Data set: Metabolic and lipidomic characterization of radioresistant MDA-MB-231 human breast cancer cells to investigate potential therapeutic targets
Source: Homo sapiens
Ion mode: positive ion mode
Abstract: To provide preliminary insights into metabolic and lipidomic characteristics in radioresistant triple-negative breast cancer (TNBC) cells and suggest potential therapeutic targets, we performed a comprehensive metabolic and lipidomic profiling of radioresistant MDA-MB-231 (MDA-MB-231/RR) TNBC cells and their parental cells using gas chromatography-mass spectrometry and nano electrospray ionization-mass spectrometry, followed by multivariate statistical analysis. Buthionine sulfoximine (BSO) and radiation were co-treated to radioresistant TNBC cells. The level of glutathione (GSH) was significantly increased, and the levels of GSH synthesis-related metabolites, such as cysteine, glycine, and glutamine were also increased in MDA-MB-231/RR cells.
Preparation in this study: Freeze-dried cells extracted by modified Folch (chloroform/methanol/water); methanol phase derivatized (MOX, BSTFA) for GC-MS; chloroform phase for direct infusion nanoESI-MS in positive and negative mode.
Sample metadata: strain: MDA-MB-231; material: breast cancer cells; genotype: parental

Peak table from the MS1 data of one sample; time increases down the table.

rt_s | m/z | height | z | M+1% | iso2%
67 | 944.1 | 1.8e4 | - | - | -
67 | 1032.7 | 1.7e4 | - | - | -
68 | 817.8 | 2.5e4 | - | - | -
68 | 577.7 | 2.4e4 | - | - | -
68 | 782.9 | 2.4e4 | - | - | -
68 | 762.8 | 2.4e4 | - | - | -
68 | 675.9 | 1.8e4 | - | - | -
68 | 676.4 | 1.7e4 | - | - | -
68 | 577.1 | 2.5e4 | - | - | -
68 | 628.8 | 1.9e4 | - | - | -
68 | 1156.1 | 1.9e4 | - | - | -
68 | 623.1 | 1.8e4 | - | - | -
68 | 640.6 | 1.7e4 | - | - | -
68 | 610.5 | 2.6e4 | - | - | -
68 | 1037.4 | 2.6e4 | 1 | 50 | -
68 | 595.8 | 2.3e4 | - | - | -
68 | 598.7 | 1.8e4 | - | - | -
68 | 1034.4 | 1.8e4 | - | - | -
68 | 608.8 | 2.7e4 | - | - | -
68 | 795.8 | 2.5e4 | - | - | -
68 | 596.3 | 2.1e4 | - | - | -
68 | 1008.5 | 1.9e4 | - | - | -
68 | 757.9 | 2.2e4 | - | - | -
68 | 685.1 | 2.1e4 | - | - | -
68 | 775.0 | 2.1e4 | - | - | -
68 | 817.2 | 3.4e4 | - | - | -
68 | 794.5 | 2.5e4 | - | - | -
68 | 832.9 | 2.3e4 | - | - | -
68 | 744.6 | 2.2e4 | - | - | -
68 | 768.4 | 2.1e4 | 1 | 72 | -
68 | 806.4 | 1.9e4 | - | - | -
68 | 1014.9 | 1.9e4 | - | - | -
68 | 595.9 | 1.7e4 | - | - | -
68 | 792.5 | 1.7e4 | - | - | -
68 | 594.1 | 3.4e4 | - | - | -
68 | 564.5 | 2.2e4 | - | - | -
68 | 831.5 | 2.1e4 | - | - | -
68 | 772.4 | 1.9e4 | - | - | -
68 | 846.3 | 1.7e4 | - | - | -
68 | 822.2 | 1.6e4 | - | - | -
68 | 1009.0 | 3.3e4 | - | - | -
68 | 1014.4 | 2.4e4 | - | - | -
68 | 597.5 | 1.9e4 | - | - | -
68 | 624.8 | 1.8e4 | - | - | -
68 | 823.6 | 1.7e4 | - | - | -
68 | 1028.4 | 1.6e4 | - | - | -
69 | 537.2 | 2.2e4 | - | - | -
69 | 813.9 | 1.7e4 | - | - | -
69 | 522.7 | 1.6e4 | - | - | -
69 | 800.1 | 3.5e4 | - | - | -
69 | 831.9 | 2.7e4 | - | - | -
69 | 1168.2 | 2.5e4 | - | - | -
69 | 774.1 | 2.3e4 | - | - | -
69 | 718.8 | 1.9e4 | - | - | -
69 | 613.0 | 1.8e4 | - | - | -
69 | 600.6 | 1.6e4 | - | - | -
69 | 592.8 | 2.8e4 | - | - | -
69 | 810.5 | 2.6e4 | - | - | -
69 | 632.8 | 2.2e4 | - | - | -
69 | 670.9 | 1.9e4 | - | - | -
69 | 684.4 | 1.7e4 | - | - | -
69 | 1042.9 | 1.7e4 | - | - | -
69 | 1026.8 | 1.7e4 | - | - | -
69 | 1038.0 | 1.7e4 | - | - | -
69 | 1014.2 | 3.2e4 | - | - | -
69 | 1039.7 | 1.9e4 | - | - | -
69 | 790.4 | 1.8e4 | - | - | -
69 | 812.6 | 1.8e4 | - | - | -
69 | 641.2 | 1.7e4 | - | - | -
69 | 1032.0 | 1.7e4 | - | - | -
69 | 532.2 | 3.2e4 | - | - | -
69 | 798.5 | 2.4e4 | - | - | -
69 | 815.9 | 2.3e4 | - | - | -
69 | 626.9 | 2.0e4 | - | - | -
69 | 522.6 | 1.7e4 | - | - | -
69 | 586.1 | 1.7e4 | - | - | -
69 | 611.2 | 2.7e4 | - | - | -
69 | 578.0 | 3.0e4 | - | - | -
69 | 820.5 | 2.7e4 | - | - | -
69 | 795.4 | 2.5e4 | - | - | -
69 | 614.9 | 1.9e4 | - | - | -
69 | 585.1 | 2.5e4 | - | - | -
69 | 719.5 | 2.5e4 | - | - | -
69 | 721.5 | 2.2e4 | - | - | -
69 | 986.6 | 1.9e4 | - | - | -
69 | 688.1 | 1.8e4 | - | - | -
69 | 677.1 | 1.8e4 | - | - | -
69 | 1130.1 | 1.7e4 | - | - | -
70 | 508.6 | 2.7e4 | - | - | -
70 | 684.1 | 2.5e4 | - | - | -
70 | 704.6 | 2.1e4 | 1 | 58 | -
70 | 806.8 | 2.0e4 | - | - | -
70 | 628.1 | 1.9e4 | - | - | -
70 | 1033.6 | 1.7e4 | - | - | -
70 | 640.1 | 1.7e4 | - | - | -
70 | 1044.1 | 1.7e4 | - | - | -
70 | 816.4 | 3.0e4 | - | - | -
70 | 592.2 | 2.4e4 | - | - | -
70 | 790.1 | 2.3e4 | - | - | -
70 | 821.5 | 2.1e4 | - | - | -
